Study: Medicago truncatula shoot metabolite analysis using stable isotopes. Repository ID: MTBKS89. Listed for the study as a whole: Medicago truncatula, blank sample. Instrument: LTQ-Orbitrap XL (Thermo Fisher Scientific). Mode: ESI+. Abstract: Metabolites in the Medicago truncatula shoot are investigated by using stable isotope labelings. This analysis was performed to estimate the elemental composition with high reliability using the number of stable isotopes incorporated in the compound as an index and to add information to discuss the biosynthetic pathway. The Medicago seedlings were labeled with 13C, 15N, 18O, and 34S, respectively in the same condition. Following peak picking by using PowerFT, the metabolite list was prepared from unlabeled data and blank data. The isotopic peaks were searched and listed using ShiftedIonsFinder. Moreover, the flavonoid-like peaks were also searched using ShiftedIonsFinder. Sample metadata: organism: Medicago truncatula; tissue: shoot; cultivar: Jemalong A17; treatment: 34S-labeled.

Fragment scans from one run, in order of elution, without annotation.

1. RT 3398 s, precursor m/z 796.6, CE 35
strong (>30%): 519.3
medium (5-30%): 307.3 367.4 443.6 491.4 497.2 513.5 541.5 562.4 569.7 585.7 617.3 618.7 625.6 657.3 665.6 667.8 681.4 692.2 697.9 710.0 723.4 734.6 737.5 751.7 753.0 765.4 779.6

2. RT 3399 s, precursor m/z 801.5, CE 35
strong (>30%): 521.4 522.4
weak (<5%): 739.5

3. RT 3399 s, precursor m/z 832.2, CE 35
strong (>30%): 281.1 355.1
medium (5-30%): 251.2 267.1 284.9 341.1 429.2 503.0
weak (<5%): 249.2 265.1 269.1 298.9 325.2 327.1 339.2 358.7 369.0 415.1 502.4 521.6 551.5 553.5 577.0 617.4 731.8 771.8 813.6 814.8

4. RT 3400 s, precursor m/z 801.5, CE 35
strong (>30%): 521.4
weak (<5%): 522.4

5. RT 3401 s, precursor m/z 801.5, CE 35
strong (>30%): 521.4
medium (5-30%): 522.4

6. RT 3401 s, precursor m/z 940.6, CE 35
strong (>30%): 659.4 683.5
medium (5-30%): 521.5 660.5 661.5 684.5 777.7 778.7
weak (<5%): 347.1 405.2 497.4 498.5 522.4 581.5 629.4 644.2 685.5 771.4 772.5 921.7

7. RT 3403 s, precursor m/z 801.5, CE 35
strong (>30%): 521.4
weak (<5%): 522.3

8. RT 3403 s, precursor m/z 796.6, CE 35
strong (>30%): 519.4 618.6 779.6
medium (5-30%): 287.1 338.5 341.2 401.2 419.3 437.3 443.5 475.3 505.6 525.5 539.5 541.5 542.5 565.4 580.7 609.5 625.4 668.0 698.0 723.6 738.8 739.9 753.4 754.4 777.4

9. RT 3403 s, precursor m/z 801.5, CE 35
strong (>30%): 521.4 522.4

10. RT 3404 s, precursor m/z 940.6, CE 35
strong (>30%): 659.4 660.5 683.5 684.5
medium (5-30%): 497.5 521.4 661.5 777.6
weak (<5%): 347.2 405.3 498.6 522.4 629.4 685.5 771.6 778.7 921.8

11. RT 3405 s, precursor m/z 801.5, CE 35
strong (>30%): 521.5
weak (<5%): 522.4

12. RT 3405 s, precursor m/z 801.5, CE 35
strong (>30%): 521.5 522.4

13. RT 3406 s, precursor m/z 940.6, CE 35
strong (>30%): 659.5 660.5 683.5 684.4
medium (5-30%): 497.4 521.4 777.6
weak (<5%): 347.2 405.2 498.5 522.4 661.6 685.5 771.7 778.7 879.8 921.6 922.7

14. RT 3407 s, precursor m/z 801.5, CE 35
strong (>30%): 521.4
medium (5-30%): 522.5 523.4
weak (<5%): 337.2 618.6 619.6 620.5

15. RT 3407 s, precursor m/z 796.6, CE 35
strong (>30%): 599.6 617.6
medium (5-30%): 519.5 520.8 593.7 672.5 737.4 743.4 750.6 751.8 752.7 761.7 777.9 778.9
weak (<5%): 334.4 337.3 467.2 496.7 499.0 511.8 513.3 523.8 525.7 551.4 567.6 625.9 670.6 768.7

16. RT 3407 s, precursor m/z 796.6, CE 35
strong (>30%): 519.4 618.6 779.5
medium (5-30%): 263.2 276.4 295.3 391.5 401.5 437.2 495.4 535.4 555.8 617.5 631.8 662.7 667.3 668.2 695.8 707.4 709.7 737.4 739.8 748.0 752.6 753.6 754.8 761.5 762.9

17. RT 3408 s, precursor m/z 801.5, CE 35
strong (>30%): 521.4 522.4

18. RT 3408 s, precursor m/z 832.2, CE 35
strong (>30%): 281.1 355.1
medium (5-30%): 251.1 267.0 341.1 415.2 429.1 502.9 813.7
weak (<5%): 249.2 265.1 268.9 285.0 299.0 325.2 327.2 339.2 358.6 521.3 523.5 575.4 577.0 659.6 664.5 668.6 771.6 773.8 814.7

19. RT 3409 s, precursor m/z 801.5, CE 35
strong (>30%): 521.4
medium (5-30%): 522.4
weak (<5%): 523.4 617.7 618.6 619.7 620.6

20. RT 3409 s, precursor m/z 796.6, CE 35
strong (>30%): 617.5
medium (5-30%): 337.5 373.3 498.9 519.5 539.9 564.6 599.6 629.7 743.2 750.5 751.8 761.2 776.5 777.5 778.7
weak (<5%): 313.3 353.4 433.0 455.6 511.5 514.6 517.5 546.6 649.9 752.7 764.5 782.3

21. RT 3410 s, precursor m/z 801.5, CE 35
strong (>30%): 521.4 522.4

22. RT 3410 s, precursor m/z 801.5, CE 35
strong (>30%): 521.5 522.4 523.4

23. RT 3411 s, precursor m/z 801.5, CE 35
strong (>30%): 521.4
medium (5-30%): 522.4 523.5
weak (<5%): 618.6 619.7 620.5 739.5

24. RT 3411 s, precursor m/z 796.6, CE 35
strong (>30%): 617.6 750.9 751.8
medium (5-30%): 337.6 351.2 364.3 389.5 419.5 463.5 482.0 519.4 525.4 538.9 539.6 589.7 599.6 601.5 632.7 661.5 733.8 745.5 752.6 753.4 761.3 778.6 779.9 782.5
weak (<5%): 423.8

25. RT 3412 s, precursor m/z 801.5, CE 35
strong (>30%): 521.4
medium (5-30%): 522.4
weak (<5%): 739.6

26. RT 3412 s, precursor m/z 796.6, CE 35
strong (>30%): 519.3 654.7 729.4 752.5 753.5
medium (5-30%): 369.2 455.4 517.2 618.6 625.5 626.4 655.6 656.4 660.8 661.6 672.4 679.9 695.8 739.6 750.6 751.4 754.3 755.0 779.4
weak (<5%): 632.6 709.7 734.6 737.5

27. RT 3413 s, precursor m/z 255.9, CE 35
strong (>30%): 215.0
weak (<5%): 216.1 232.7

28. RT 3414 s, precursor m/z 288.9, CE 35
strong (>30%): 221.0
medium (5-30%): 247.9
weak (<5%): 91.0 166.1 265.8 270.2

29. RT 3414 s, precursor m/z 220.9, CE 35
strong (>30%): 90.9
medium (5-30%): 174.9 177.0 200.2 203.2 209.1
weak (<5%): 152.9 161.2 162.2 176.3 178.1 179.1 180.1 193.1 202.1 204.2 211.6 217.8

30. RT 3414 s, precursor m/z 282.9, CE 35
strong (>30%): 134.1 214.9 241.3 242.1 247.4 265.4
medium (5-30%): 135.1 149.2 153.1 198.2 210.2 211.2 223.3 224.1 225.1 237.2 239.1 240.1 248.3 260.0 261.6 262.5 264.4 266.3 268.3 270.4 271.2 274.2

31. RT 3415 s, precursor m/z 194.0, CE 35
strong (>30%): 152.9
weak (<5%): 135.1 151.2 164.9 171.0 172.9 173.5 175.2 176.1 177.1 182.0

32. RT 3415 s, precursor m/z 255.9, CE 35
strong (>30%): 215.0
medium (5-30%): 232.7
weak (<5%): 216.0 234.1 235.5 243.8 255.7

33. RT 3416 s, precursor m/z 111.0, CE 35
strong (>30%): 90.5 99.3
weak (<5%): 110.9

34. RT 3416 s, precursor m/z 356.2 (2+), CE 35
strong (>30%): 314.3 321.2 328.2 335.2 601.4 615.5 655.4
medium (5-30%): 300.1 307.4 308.3 315.2 332.4 333.3 336.8 338.0 348.5 431.4 449.0 559.3 573.3 587.4 599.3 613.4 627.4 629.3 641.3
weak (<5%): 301.2 643.3

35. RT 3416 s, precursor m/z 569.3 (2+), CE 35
strong (>30%): 430.4
weak (<5%): 263.1

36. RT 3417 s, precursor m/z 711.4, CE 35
strong (>30%): 431.3 455.3
medium (5-30%): 319.3 449.0 472.4 473.2 599.6
weak (<5%): 375.2 399.4 448.1 471.6 495.9 583.4 665.1 693.4

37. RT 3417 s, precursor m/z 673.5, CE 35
strong (>30%): 575.5
weak (<5%): 313.4 393.3 417.1

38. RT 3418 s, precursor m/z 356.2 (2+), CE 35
strong (>30%): 315.0 321.1 328.2 587.3 601.3 615.4 629.4 655.3
medium (5-30%): 301.3 307.2 308.3 314.1 333.1 334.3 335.2 337.7 338.6 341.5 347.0 431.3 448.9 559.2 573.4 599.4 613.4 627.5 641.3 643.5

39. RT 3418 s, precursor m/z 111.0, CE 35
strong (>30%): 90.5 99.4
weak (<5%): 110.9

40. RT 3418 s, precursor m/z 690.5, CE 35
strong (>30%): 575.6 673.1
medium (5-30%): 393.1 574.9 644.2 672.5 680.6
weak (<5%): 450.5 455.2 535.2 547.6 549.4 552.8 591.5 592.4 606.9 627.6 630.3 644.9 648.8 650.8 659.0 659.8 666.4 667.4 670.4 671.2 675.2

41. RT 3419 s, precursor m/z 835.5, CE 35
strong (>30%): 789.3 817.4
medium (5-30%): 269.1 281.0 282.1 326.9 353.0 355.2 356.2 357.2 358.1 430.1 504.2 524.7 547.5 555.4 575.6 579.2 652.7 656.9 682.4 694.7 697.0 761.7 777.3 799.3 811.9 812.6

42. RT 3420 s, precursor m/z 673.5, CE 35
strong (>30%): 575.5
weak (<5%): 313.5 393.2 417.2 655.4

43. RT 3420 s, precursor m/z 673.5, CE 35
strong (>30%): 576.6 651.1 656.1
medium (5-30%): 239.2 246.4 332.1 351.5 435.2 525.2 527.3 531.9 533.8 537.4 558.3 560.9 574.8 576.0 583.0 589.6 605.0 610.7 623.2 628.6 646.4 658.1 661.3
weak (<5%): 608.5 659.9

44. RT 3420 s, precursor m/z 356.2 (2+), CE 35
strong (>30%): 315.2 321.4 328.2 335.2 601.5 615.5 655.4
medium (5-30%): 293.2 296.8 301.4 307.2 308.4 314.5 326.6 332.4 333.1 338.2 431.4 448.9 449.5 559.3 573.3 587.4 599.5 613.3 627.3 629.4 641.3

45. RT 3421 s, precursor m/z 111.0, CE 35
strong (>30%): 90.4 99.4
weak (<5%): 87.9 96.8 111.0
